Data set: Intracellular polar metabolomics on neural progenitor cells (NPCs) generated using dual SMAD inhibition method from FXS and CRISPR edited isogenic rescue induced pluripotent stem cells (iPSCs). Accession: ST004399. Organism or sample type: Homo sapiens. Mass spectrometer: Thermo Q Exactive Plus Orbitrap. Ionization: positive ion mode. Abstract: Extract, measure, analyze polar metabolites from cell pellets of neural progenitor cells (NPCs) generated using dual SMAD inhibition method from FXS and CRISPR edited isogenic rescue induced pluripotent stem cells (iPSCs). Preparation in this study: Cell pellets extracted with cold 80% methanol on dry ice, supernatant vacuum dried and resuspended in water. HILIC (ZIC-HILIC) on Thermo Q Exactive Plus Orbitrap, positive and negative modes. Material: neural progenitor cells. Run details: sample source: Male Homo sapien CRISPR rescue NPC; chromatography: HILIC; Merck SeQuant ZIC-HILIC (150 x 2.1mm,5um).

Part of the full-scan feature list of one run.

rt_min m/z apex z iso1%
4.82 206.117 7.5e4 - -
4.85 91.055 3.7e5 - -
4.85 132.066 2.5e5 - -
4.85 117.102 2.4e5 - -
4.85 89.108 2.0e5 - -
4.85 192.102 1.8e5 - -
4.85 164.070 1.8e5 - -
4.85 119.060 1.7e5 - -
4.85 195.106 1.5e5 - -
4.85 156.113 1.4e5 - -
4.85 251.054 1.1e5 - -
4.85 405.199 1.0e5 - -
4.85 83.050 8.6e4 - -
4.85 349.125 7.0e4 - -
4.87 127.087 8.1e5 - -
4.87 158.129 2.5e5 - -
4.87 242.158 1.2e5 - -
4.87 163.098 1.2e5 - -
4.87 182.092 1.1e5 - -
4.87 237.123 1.0e5 - -
4.87 195.076 9.2e4 - -
4.87 192.088 8.3e4 - -
4.87 221.186 8.0e4 - -
4.90 106.106 2.7e5 - -
4.90 268.123 1.0e5 - -
4.90 244.063 8.8e4 - -
4.90 203.081 8.3e4 - -
4.90 244.097 7.0e4 - -
4.92 146.081 6.9e5 - -
4.92 187.144 6.7e5 - -
4.92 139.087 4.8e5 - -
4.92 140.071 4.4e5 - -
4.92 142.086 4.0e5 - -
4.92 112.076 3.4e5 - -
4.92 154.086 3.4e5 - -
4.92 70.066 3.3e5 - -
4.92 137.071 3.3e5 - -
4.92 163.086 3.2e5 - -
4.92 99.092 3.2e5 - -
4.92 165.102 2.9e5 - -
